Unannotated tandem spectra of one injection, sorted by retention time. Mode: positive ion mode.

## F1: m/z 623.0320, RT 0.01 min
S [> 40 %] at m/z 540.006 / 623.032.
M [10–40 %] at m/z 393.971 / 413.977 / 455.986 / 475.992 / 477.988 / 541.010 / 558.015.
W [≤ 10 %] at m/z 289.942 / 290.925 / 331.954 / 351.960 / 415.968.

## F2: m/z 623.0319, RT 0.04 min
S [> 40 %] at m/z 540.007 / 623.031.
M [10–40 %] at m/z 331.954 / 393.970 / 413.977 / 455.987 / 475.992 / 477.990 / 541.005 / 558.018.
W [≤ 10 %] at m/z 351.959 / 415.976 / 457.984 / 559.018.

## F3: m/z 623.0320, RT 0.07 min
S [> 40 %] at m/z 540.005 / 623.032.
M [10–40 %] at m/z 393.970 / 413.977 / 455.989 / 475.992 / 477.990 / 558.017.
W [≤ 10 %] at m/z 289.943 / 331.951 / 351.960 / 415.970 / 457.982 / 541.011.

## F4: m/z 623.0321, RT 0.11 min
S [> 40 %] at m/z 540.005 / 623.032.
M [10–40 %] at m/z 331.954 / 393.970 / 413.975 / 455.986 / 475.991 / 477.989 / 541.007 / 558.019.
W [≤ 10 %] at m/z 289.943 / 351.956 / 415.973 / 457.985.

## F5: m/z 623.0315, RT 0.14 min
S [> 40 %] at m/z 540.006 / 623.032.
M [10–40 %] at m/z 331.953 / 393.971 / 413.974 / 415.972 / 455.985 / 475.993 / 477.989 / 541.008 / 558.013.
W [≤ 10 %] at m/z 289.941 / 351.961 / 395.969.

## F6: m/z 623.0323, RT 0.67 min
S [> 40 %] at m/z 540.005 / 623.030.
M [10–40 %] at m/z 393.971 / 413.977 / 415.974 / 455.987 / 475.990 / 477.989 / 541.012 / 558.017.
W [≤ 10 %] at m/z 289.943 / 331.952 / 351.958 / 457.980.

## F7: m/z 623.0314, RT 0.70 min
S [> 40 %] at m/z 540.006 / 623.032.
M [10–40 %] at m/z 393.972 / 413.974 / 415.971 / 455.984 / 475.995 / 477.989 / 558.015.
W [≤ 10 %] at m/z 289.942 / 331.955 / 351.961 / 353.957 / 541.005.

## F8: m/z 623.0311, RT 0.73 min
S [> 40 %] at m/z 540.006 / 623.032.
M [10–40 %] at m/z 331.954 / 393.971 / 455.987 / 475.994 / 477.990 / 541.010 / 558.016.
W [≤ 10 %] at m/z 351.959 / 413.978 / 415.974 / 457.982 / 478.993.

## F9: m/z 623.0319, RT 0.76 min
S [> 40 %] at m/z 540.005 / 623.032.
M [10–40 %] at m/z 393.971 / 413.977 / 415.971 / 455.988 / 475.993 / 477.987 / 541.008 / 558.017.
W [≤ 10 %] at m/z 290.929 / 331.954 / 333.947 / 351.959.

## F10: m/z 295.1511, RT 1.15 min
S [> 40 %] at m/z 164.093.
M [10–40 %] at m/z 123.082 / 165.092 / 295.150.
W [≤ 10 %] at m/z 99.045 / 121.100 / 123.038 / 136.064 / 137.095 / 181.079 / 221.119 / 237.105 / 293.136 / 293.169.

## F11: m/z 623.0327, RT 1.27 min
S [> 40 %] at m/z 540.006 / 623.032.
M [10–40 %] at m/z 393.971 / 413.978 / 455.988 / 475.993 / 477.990 / 558.017.
W [≤ 10 %] at m/z 289.943 / 311.947 / 331.952 / 351.960 / 415.972 / 541.007.

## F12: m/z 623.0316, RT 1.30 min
S [> 40 %] at m/z 540.005 / 623.033.
M [10–40 %] at m/z 331.954 / 393.970 / 455.986 / 475.992 / 477.990 / 558.016.
W [≤ 10 %] at m/z 291.939 / 351.960 / 413.976 / 415.971 / 457.982 / 541.010.

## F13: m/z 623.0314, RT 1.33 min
S [> 40 %] at m/z 540.005 / 623.032.
M [10–40 %] at m/z 393.970 / 413.977 / 455.988 / 475.992 / 477.990 / 558.015.
W [≤ 10 %] at m/z 289.943 / 331.951 / 351.957 / 415.971 / 457.982 / 541.009.

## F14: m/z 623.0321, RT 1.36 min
S [> 40 %] at m/z 540.006 / 623.032.
M [10–40 %] at m/z 393.968 / 415.975 / 455.988 / 475.992 / 477.989 / 558.016.
W [≤ 10 %] at m/z 331.953 / 333.949 / 351.960 / 413.974 / 457.987 / 541.007.

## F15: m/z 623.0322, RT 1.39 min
S [> 40 %] at m/z 540.006 / 623.033.
M [10–40 %] at m/z 331.955 / 393.970 / 413.975 / 415.971 / 455.986 / 475.993 / 477.990 / 541.012 / 558.014.
W [≤ 10 %] at m/z 289.939 / 351.961 / 457.984.

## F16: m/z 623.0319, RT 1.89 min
S [> 40 %] at m/z 540.006 / 623.033.
M [10–40 %] at m/z 331.956 / 393.969 / 413.976 / 455.988 / 475.992 / 477.992 / 558.016.
W [≤ 10 %] at m/z 289.943 / 290.926 / 415.974 / 478.986 / 541.005.

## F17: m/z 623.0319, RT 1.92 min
S [> 40 %] at m/z 540.007 / 623.031.
M [10–40 %] at m/z 393.970 / 413.977 / 455.987 / 475.992 / 477.991 / 558.018.
W [≤ 10 %] at m/z 289.942 / 331.953 / 351.961 / 415.972 / 457.981 / 541.006.

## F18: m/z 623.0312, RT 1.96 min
S [> 40 %] at m/z 540.005 / 623.033.
M [10–40 %] at m/z 331.955 / 393.971 / 413.978 / 415.972 / 455.990 / 475.992 / 477.988 / 558.017.
W [≤ 10 %] at m/z 289.942 / 351.962 / 478.986 / 541.006.

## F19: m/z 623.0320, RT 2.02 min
S [> 40 %] at m/z 540.006 / 623.032.
M [10–40 %] at m/z 393.969 / 415.973 / 455.987 / 475.994 / 477.989 / 558.017.
W [≤ 10 %] at m/z 331.953 / 351.960 / 373.963 / 413.978 / 457.979 / 541.008.

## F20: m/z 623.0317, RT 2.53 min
S [> 40 %] at m/z 540.005 / 623.032.
M [10–40 %] at m/z 393.974 / 413.977 / 415.972 / 455.986 / 475.993 / 477.990 / 558.014.
W [≤ 10 %] at m/z 331.955 / 351.961 / 457.982 / 541.007 / 559.015.

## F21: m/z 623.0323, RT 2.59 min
S [> 40 %] at m/z 540.006 / 623.033.
M [10–40 %] at m/z 393.971 / 413.974 / 415.973 / 455.985 / 475.993 / 477.991 / 558.018.
W [≤ 10 %] at m/z 289.943 / 331.955 / 349.964 / 351.958 / 541.007.

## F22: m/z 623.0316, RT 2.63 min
S [> 40 %] at m/z 540.006 / 623.032.
M [10–40 %] at m/z 393.970 / 413.978 / 415.972 / 455.985 / 475.994 / 477.989 / 558.018.
W [≤ 10 %] at m/z 331.954 / 333.949 / 351.959 / 353.959 / 541.010.

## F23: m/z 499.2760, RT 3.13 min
S [> 40 %] at m/z 140.070.
M [10–40 %] at m/z 112.075 / 211.143 / 239.137.
W [≤ 10 %] at m/z 141.072 / 148.061 / 240.141 / 261.146.

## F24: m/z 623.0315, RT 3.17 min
S [> 40 %] at m/z 540.005 / 623.031.
M [10–40 %] at m/z 393.968 / 413.977 / 415.971 / 455.985 / 475.995 / 477.987 / 541.009 / 558.016.
W [≤ 10 %] at m/z 125.992 / 331.953 / 351.962 / 457.983.

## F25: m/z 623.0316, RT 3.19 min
S [> 40 %] at m/z 540.006 / 623.032.
M [10–40 %] at m/z 393.970 / 455.987 / 475.993 / 477.989 / 558.017.
W [≤ 10 %] at m/z 331.955 / 351.958 / 353.957 / 413.976 / 415.976 / 457.984 / 541.011.

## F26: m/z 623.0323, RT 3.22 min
S [> 40 %] at m/z 540.005 / 623.033.
M [10–40 %] at m/z 331.954 / 393.970 / 415.971 / 455.988 / 475.993 / 477.990 / 541.007 / 558.017.
W [≤ 10 %] at m/z 351.958 / 353.955 / 413.974 / 457.984.

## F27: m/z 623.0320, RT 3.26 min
S [> 40 %] at m/z 540.006 / 623.033.
M [10–40 %] at m/z 393.971 / 415.972 / 455.986 / 475.991 / 477.990 / 541.010 / 558.018.
W [≤ 10 %] at m/z 331.953 / 395.964 / 413.975 / 457.985 / 478.985.

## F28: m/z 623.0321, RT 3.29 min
S [> 40 %] at m/z 423.187 / 540.004 / 623.031.
M [10–40 %] at m/z 259.101 / 393.972 / 405.175 / 407.166 / 424.189 / 425.180 / 455.988 / 475.994 / 477.989 / 541.006 / 558.019.

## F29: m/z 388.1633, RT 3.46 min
S [> 40 %] at m/z 388.163.
M [10–40 %] at m/z 149.023 / 183.096 / 184.076 / 229.097.
W [≤ 10 %] at m/z 123.082 / 145.080 / 179.105 / 201.082 / 223.084 / 236.145 / 310.193 / 321.159 / 370.247.

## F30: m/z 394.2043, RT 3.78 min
S [> 40 %] at m/z 332.203 / 376.195 / 394.205.
M [10–40 %] at m/z 123.081 / 149.038 / 176.053 / 192.048 / 330.192 / 333.208 / 348.201 / 358.181 / 360.200 / 377.195 / 378.208.

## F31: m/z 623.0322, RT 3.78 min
S [> 40 %] at m/z 540.006 / 623.031.
M [10–40 %] at m/z 319.118 / 393.970 / 415.970 / 455.986 / 475.996 / 477.987 / 541.009 / 558.017.
W [≤ 10 %] at m/z 309.133 / 309.166 / 331.954 / 413.973.

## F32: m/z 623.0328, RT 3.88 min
S [> 40 %] at m/z 540.005 / 623.034.
M [10–40 %] at m/z 393.970 / 413.976 / 455.987 / 475.996 / 477.989 / 558.016.
W [≤ 10 %] at m/z 329.960 / 331.953 / 351.960 / 415.971 / 457.983 / 541.007.

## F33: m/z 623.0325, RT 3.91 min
S [> 40 %] at m/z 540.005 / 623.032.
M [10–40 %] at m/z 277.217 / 393.970 / 415.973 / 455.988 / 475.996 / 477.991 / 558.017.
W [≤ 10 %] at m/z 259.208 / 331.950 / 335.221 / 413.977 / 541.009.

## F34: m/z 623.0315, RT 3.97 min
S [> 40 %] at m/z 540.007 / 623.033.
M [10–40 %] at m/z 393.970 / 455.988 / 475.993 / 477.988 / 558.016.
W [≤ 10 %] at m/z 123.080 / 331.954 / 343.115 / 351.960 / 413.976 / 415.975 / 541.004.

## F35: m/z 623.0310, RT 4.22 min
S [> 40 %] at m/z 233.092 / 540.006 / 623.032.
M [10–40 %] at m/z 86.095 / 146.060 / 174.054 / 346.177 / 393.969 / 415.971 / 455.985 / 475.993 / 477.990 / 558.017.
W [≤ 10 %] at m/z 413.973.

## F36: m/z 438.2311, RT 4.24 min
S [> 40 %] at m/z 378.210.
M [10–40 %] at m/z 316.209 / 360.199 / 379.212 / 396.223 / 438.230.
W [≤ 10 %] at m/z 176.053 / 192.045 / 220.043 / 342.187 / 361.200 / 380.212 / 397.224.

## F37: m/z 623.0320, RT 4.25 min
S [> 40 %] at m/z 540.006 / 623.032.
M [10–40 %] at m/z 393.971 / 455.986 / 475.994 / 477.991 / 558.016 / 607.280.
W [≤ 10 %] at m/z 331.953 / 413.977 / 415.971 / 478.985 / 541.010 / 608.284.

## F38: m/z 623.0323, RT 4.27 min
S [> 40 %] at m/z 540.006 / 623.032.
M [10–40 %] at m/z 331.952 / 393.971 / 455.986 / 475.995 / 477.990 / 541.013 / 558.014.
W [≤ 10 %] at m/z 229.095 / 335.221 / 342.182 / 413.977 / 415.970.

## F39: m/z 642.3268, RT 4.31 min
S [> 40 %] at m/z 495.258 / 642.328.
M [10–40 %] at m/z 382.173 / 449.250 / 496.262.
W [≤ 10 %] at m/z 209.077 / 237.109 / 238.254 / 269.089 / 336.171 / 383.177 / 450.258 / 477.250 / 497.263.

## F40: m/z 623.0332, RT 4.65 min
S [> 40 %] at m/z 540.005 / 623.033.
M [10–40 %] at m/z 393.971 / 413.977 / 415.972 / 455.985 / 475.993 / 477.988 / 558.016.
W [≤ 10 %] at m/z 311.947 / 331.954 / 333.950 / 335.217 / 541.012.

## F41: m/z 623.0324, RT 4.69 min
S [> 40 %] at m/z 540.007 / 623.032.
M [10–40 %] at m/z 393.971 / 413.977 / 455.985 / 475.994 / 477.991 / 541.005 / 558.016.
W [≤ 10 %] at m/z 97.064 / 309.129 / 331.954 / 351.957 / 415.973.

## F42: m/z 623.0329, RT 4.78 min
S [> 40 %] at m/z 540.007 / 623.032.
M [10–40 %] at m/z 393.973 / 413.977 / 415.977 / 455.987 / 475.995 / 477.989 / 558.017.
W [≤ 10 %] at m/z 123.040 / 331.953 / 351.960 / 457.984 / 541.010.

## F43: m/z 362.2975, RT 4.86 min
S [> 40 %] at m/z 102.090 / 283.263 / 340.320.
M [10–40 %] at m/z 97.064 / 123.116 / 140.144 / 145.048 / 202.108 / 284.267 / 302.196 / 312.251 / 312.758 / 324.217 / 341.321.

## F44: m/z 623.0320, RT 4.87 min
S [> 40 %] at m/z 540.007 / 623.031.
M [10–40 %] at m/z 393.971 / 413.976 / 455.985 / 475.994 / 477.990 / 558.016.
W [≤ 10 %] at m/z 289.944 / 290.928 / 351.960 / 415.973 / 457.985 / 541.009.

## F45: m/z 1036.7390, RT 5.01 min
S [> 40 %] at m/z 1036.738.
M [10–40 %] at m/z 280.226 / 564.401 / 649.452.
W [≤ 10 %] at m/z 190.156 / 275.209 / 388.292 / 493.363 / 565.403 / 650.455 / 651.459 / 762.538 / 847.588 / 848.585.

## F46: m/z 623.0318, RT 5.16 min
S [> 40 %] at m/z 540.006 / 623.031.
M [10–40 %] at m/z 393.972 / 415.971 / 455.989 / 475.994 / 477.990 / 488.246 / 558.016.
W [≤ 10 %] at m/z 331.956 / 351.958 / 413.975 / 457.980 / 541.008.

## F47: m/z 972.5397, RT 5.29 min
S [> 40 %] at m/z 334.176 / 346.176 / 360.191 / 445.244 / 542.297 / 624.368.
M [10–40 %] at m/z 318.180 / 335.177 / 397.244 / 446.248 / 457.243 / 516.282 / 543.297 / 841.483.

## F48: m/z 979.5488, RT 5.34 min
S [> 40 %] at m/z 334.175 / 346.176 / 360.192 / 445.244 / 542.296 / 638.389.
M [10–40 %] at m/z 259.144 / 335.176 / 397.240 / 446.249 / 516.280 / 639.389 / 756.431 / 841.484.

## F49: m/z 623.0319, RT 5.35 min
S [> 40 %] at m/z 540.004 / 623.031.
M [10–40 %] at m/z 351.962 / 393.969 / 415.972 / 455.986 / 475.991 / 477.986 / 541.007 / 558.015.
W [≤ 10 %] at m/z 123.041 / 209.080 / 331.951 / 413.974.

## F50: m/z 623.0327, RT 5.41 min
S [> 40 %] at m/z 540.006 / 623.031.
M [10–40 %] at m/z 393.968 / 455.985 / 475.996 / 477.988 / 558.013.
W [≤ 10 %] at m/z 123.039 / 209.079 / 331.952 / 351.960 / 413.974 / 415.973 / 541.005.

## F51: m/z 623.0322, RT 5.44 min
S [> 40 %] at m/z 540.006 / 623.033.
M [10–40 %] at m/z 455.987 / 475.994 / 477.991 / 558.016.
W [≤ 10 %] at m/z 123.040 / 209.079 / 331.953 / 351.958 / 393.971 / 413.980 / 415.970 / 541.010.

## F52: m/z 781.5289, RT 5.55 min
S [> 40 %] at m/z 781.530.
M [10–40 %] at m/z 184.073.
W [≤ 10 %] at m/z 99.042 / 123.041 / 123.080 / 197.077 / 209.079 / 223.093 / 237.104 / 251.125 / 295.150 / 311.146 / 355.277 / 437.207.

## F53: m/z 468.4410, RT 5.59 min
S [> 40 %] at m/z 311.295 / 368.352 / 468.442.
M [10–40 %] at m/z 102.090 / 123.116 / 312.299 / 328.321 / 369.354.
W [≤ 10 %] at m/z 85.063 / 109.103 / 123.078.

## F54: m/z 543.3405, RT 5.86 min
S [> 40 %] at m/z 543.341.
M [10–40 %] at m/z 123.041 / 123.080 / 181.084 / 209.078 / 322.182 / 407.245 / 541.513.
W [≤ 10 %] at m/z 97.066 / 139.073 / 255.120 / 345.276 / 396.256 / 541.306.

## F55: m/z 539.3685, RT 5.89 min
S [> 40 %] at m/z 321.181 / 395.254 / 407.241.
M [10–40 %] at m/z 123.041 / 181.084 / 209.074 / 221.116 / 245.165 / 265.111 / 267.118 / 317.148 / 322.182 / 539.373.
W [≤ 10 %] at m/z 217.132.

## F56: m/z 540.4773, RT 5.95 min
S [> 40 %] at m/z 321.180 / 395.255 / 540.479.
M [10–40 %] at m/z 322.184 / 367.256 / 469.325.
W [≤ 10 %] at m/z 123.039 / 181.083 / 195.098 / 219.112 / 265.117 / 293.185 / 396.256 / 407.239.

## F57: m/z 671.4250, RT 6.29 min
S [> 40 %] at m/z 360.214 / 407.240 / 671.426.
M [10–40 %] at m/z 361.217 / 408.246.
W [≤ 10 %] at m/z 123.041 / 179.070 / 181.082 / 195.098 / 209.078 / 237.111 / 253.102 / 255.119 / 450.266.

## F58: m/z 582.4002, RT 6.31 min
S [> 40 %] at m/z 230.117 / 232.133 / 276.123 / 304.118 / 322.129.
M [10–40 %] at m/z 169.049 / 202.122 / 204.138 / 231.120 / 233.135 / 248.128 / 258.112 / 294.134 / 302.102.

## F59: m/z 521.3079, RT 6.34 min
S [> 40 %] at m/z 521.309.
M [10–40 %] at m/z 123.080 / 264.123 / 309.279 / 465.246 / 519.396.
W [≤ 10 %] at m/z 95.086 / 123.115 / 195.098 / 237.110 / 251.127 / 518.390 / 519.294 / 519.342.

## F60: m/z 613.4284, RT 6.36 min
S [> 40 %] at m/z 123.041 / 613.430.
M [10–40 %] at m/z 137.057 / 181.084 / 193.083 / 197.079 / 209.078 / 223.091 / 237.110 / 251.126 / 255.119 / 311.151 / 313.162 / 341.155.

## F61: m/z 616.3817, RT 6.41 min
S [> 40 %] at m/z 616.382.
M [10–40 %] at m/z 560.320 / 562.334.
W [≤ 10 %] at m/z 123.041 / 137.056 / 181.082 / 195.098 / 237.107 / 244.135 / 246.149 / 290.138 / 329.157 / 336.145 / 563.342.

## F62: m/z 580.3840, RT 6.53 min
S [> 40 %] at m/z 580.384.
M [10–40 %] at m/z 302.174 / 330.171 / 348.181 / 362.233 / 404.244 / 478.316 / 524.322.
W [≤ 10 %] at m/z 202.122 / 228.101 / 303.178 / 376.247 / 405.248 / 479.315.

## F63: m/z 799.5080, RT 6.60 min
S [> 40 %] at m/z 799.508.
M [10–40 %] at m/z 407.240 / 488.298 / 663.409.
W [≤ 10 %] at m/z 123.041 / 151.072 / 209.078 / 219.122 / 279.157 / 408.244 / 489.300 / 664.413 / 796.516 / 797.019.

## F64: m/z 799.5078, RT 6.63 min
S [> 40 %] at m/z 407.241 / 799.507.
M [10–40 %] at m/z 488.299.
W [≤ 10 %] at m/z 123.040 / 123.080 / 137.056 / 181.084 / 408.244 / 489.303 / 504.280 / 577.344 / 578.348 / 579.349 / 663.405.

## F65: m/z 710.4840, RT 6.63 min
S [> 40 %] at m/z 284.128 / 286.144 / 302.139 / 330.134 / 348.144 / 376.139 / 386.197.
M [10–40 %] at m/z 312.123 / 314.139 / 332.147 / 358.129 / 377.143 / 394.150 / 404.207.

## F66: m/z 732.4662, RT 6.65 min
S [> 40 %] at m/z 732.466.
M [10–40 %] at m/z 730.451.
W [≤ 10 %] at m/z 674.388 / 676.404 / 677.406.

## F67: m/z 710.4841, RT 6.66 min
S [> 40 %] at m/z 284.128 / 286.144 / 302.139 / 330.134 / 348.144 / 376.140 / 386.196.
M [10–40 %] at m/z 312.123 / 332.149 / 358.129 / 358.202 / 374.123 / 394.149 / 404.207.

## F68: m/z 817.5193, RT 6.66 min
S [> 40 %] at m/z 817.520.
W [≤ 10 %] at m/z 123.040 / 137.056 / 193.082 / 195.098 / 209.076 / 211.093 / 255.119 / 267.123 / 295.152 / 387.196 / 645.404 / 761.455 / 814.530.

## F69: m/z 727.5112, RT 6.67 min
S [> 40 %] at m/z 674.386.
M [10–40 %] at m/z 181.081 / 237.110 / 279.156 / 284.128 / 302.138 / 330.133 / 358.202 / 374.120 / 376.141 / 385.182 / 386.196 / 675.394 / 676.402.

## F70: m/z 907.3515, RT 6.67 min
S [> 40 %] at m/z 651.409 / 907.348.
M [10–40 %] at m/z 123.042 / 123.080 / 137.057 / 195.101 / 197.076 / 255.121 / 407.239 / 488.300 / 652.405.
W [≤ 10 %] at m/z 181.083 / 443.228 / 649.396.

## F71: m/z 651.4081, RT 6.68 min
S [> 40 %] at m/z 649.393 / 651.408.
W [≤ 10 %] at m/z 123.041 / 137.057 / 223.094 / 279.156 / 593.331 / 594.337 / 595.346 / 648.439.

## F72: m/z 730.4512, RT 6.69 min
S [> 40 %] at m/z 730.451.
W [≤ 10 %] at m/z 123.040 / 137.056 / 181.082 / 184.073 / 209.080 / 223.093 / 255.119 / 279.155 / 385.186 / 672.447 / 674.391 / 676.398 / 727.494.

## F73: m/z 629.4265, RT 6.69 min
S [> 40 %] at m/z 123.041 / 175.077 / 195.099 / 203.069 / 209.078 / 221.079 / 253.105 / 277.143 / 284.147 / 305.136 / 329.156.
M [10–40 %] at m/z 181.084 / 193.083 / 379.211.

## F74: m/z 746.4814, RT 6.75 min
S [> 40 %] at m/z 744.466 / 746.482.
W [≤ 10 %] at m/z 688.406 / 690.417.

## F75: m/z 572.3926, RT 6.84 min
S [> 40 %] at m/z 123.040 / 137.056 / 181.083 / 195.098 / 237.110 / 329.159 / 572.388.
M [10–40 %] at m/z 183.062 / 197.076 / 211.092 / 255.122 / 267.118 / 295.150 / 313.165.

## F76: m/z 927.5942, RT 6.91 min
S [> 40 %] at m/z 927.593.
M [10–40 %] at m/z 407.241 / 616.380.
W [≤ 10 %] at m/z 151.072 / 195.098 / 219.121 / 266.148 / 279.157 / 347.206 / 408.244 / 501.224 / 617.388 / 663.403 / 925.623.

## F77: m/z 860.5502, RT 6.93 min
S [> 40 %] at m/z 860.550.
W [≤ 10 %] at m/z 804.485 / 805.491 / 858.535.

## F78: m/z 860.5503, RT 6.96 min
S [> 40 %] at m/z 860.551.
M [10–40 %] at m/z 858.534.
W [≤ 10 %] at m/z 802.474 / 804.486 / 805.490.

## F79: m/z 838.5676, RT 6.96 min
S [> 40 %] at m/z 384.143 / 402.155 / 448.161 / 458.218.
M [10–40 %] at m/z 338.139 / 356.149 / 374.159 / 385.147 / 403.159 / 420.165 / 430.152 / 459.219 / 504.223 / 514.280.

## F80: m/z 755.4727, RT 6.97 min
S [> 40 %] at m/z 184.072 / 755.470.
M [10–40 %] at m/z 319.082.
W [≤ 10 %] at m/z 123.040 / 137.056 / 181.084 / 301.071 / 321.100 / 334.162 / 347.079 / 377.158 / 431.204 / 433.223 / 753.458.

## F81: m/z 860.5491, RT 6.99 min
S [> 40 %] at m/z 858.534 / 860.549.
W [≤ 10 %] at m/z 415.174 / 471.238 / 527.302 / 528.301 / 802.468 / 804.481.

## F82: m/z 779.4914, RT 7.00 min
S [> 40 %] at m/z 779.492.
M [10–40 %] at m/z 777.478.
W [≤ 10 %] at m/z 721.415 / 723.431 / 724.432.

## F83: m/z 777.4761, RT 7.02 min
S [> 40 %] at m/z 777.477.
W [≤ 10 %] at m/z 123.041 / 137.056 / 255.120 / 279.156 / 295.118 / 433.224 / 714.488 / 721.415 / 722.417 / 723.427 / 724.430 / 774.513 / 775.516.

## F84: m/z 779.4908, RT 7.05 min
S [> 40 %] at m/z 779.492.
M [10–40 %] at m/z 777.476.
W [≤ 10 %] at m/z 123.040 / 137.056 / 181.082 / 184.073 / 197.078 / 209.078 / 295.116 / 649.349 / 650.358 / 721.414 / 723.427 / 724.427.

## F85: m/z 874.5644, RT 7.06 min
S [> 40 %] at m/z 872.550 / 874.564.

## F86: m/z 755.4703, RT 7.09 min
S [> 40 %] at m/z 755.470.
W [≤ 10 %] at m/z 123.041 / 137.055 / 184.073 / 195.098 / 209.077 / 237.108 / 257.080 / 329.159 / 331.154 / 369.186 / 699.410 / 700.412 / 753.454.

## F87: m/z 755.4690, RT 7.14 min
S [> 40 %] at m/z 184.073 / 755.474.
M [10–40 %] at m/z 123.041 / 137.057 / 181.082 / 195.099 / 197.077 / 209.077 / 223.094 / 237.107 / 255.120 / 267.120 / 323.145 / 397.182.

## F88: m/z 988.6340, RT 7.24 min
S [> 40 %] at m/z 988.632.
W [≤ 10 %] at m/z 123.041 / 123.081 / 137.056 / 181.081 / 197.078 / 209.078 / 255.123 / 385.184 / 501.270 / 614.437 / 932.571 / 933.580 / 986.619.

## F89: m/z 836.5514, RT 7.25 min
S [> 40 %] at m/z 836.552.
M [10–40 %] at m/z 688.406 / 689.410 / 734.484.
W [≤ 10 %] at m/z 123.040 / 195.100 / 255.119 / 484.270 / 558.344 / 632.339 / 632.416 / 660.408 / 735.487 / 762.477.

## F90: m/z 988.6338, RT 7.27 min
S [> 40 %] at m/z 988.633.
M [10–40 %] at m/z 986.617.
W [≤ 10 %] at m/z 932.574 / 933.570.

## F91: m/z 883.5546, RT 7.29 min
S [> 40 %] at m/z 883.555.
W [≤ 10 %] at m/z 123.041 / 137.056 / 195.099 / 197.077 / 209.080 / 223.092 / 235.129 / 255.119 / 267.118 / 827.492 / 828.496 / 881.537 / 881.635.

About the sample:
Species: Monocillium ligusticum
Instrument: impact HD
Preparation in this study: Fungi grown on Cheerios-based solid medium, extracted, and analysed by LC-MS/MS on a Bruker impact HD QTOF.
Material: fungal culture extract
Medium: Cheerios-based medium
Data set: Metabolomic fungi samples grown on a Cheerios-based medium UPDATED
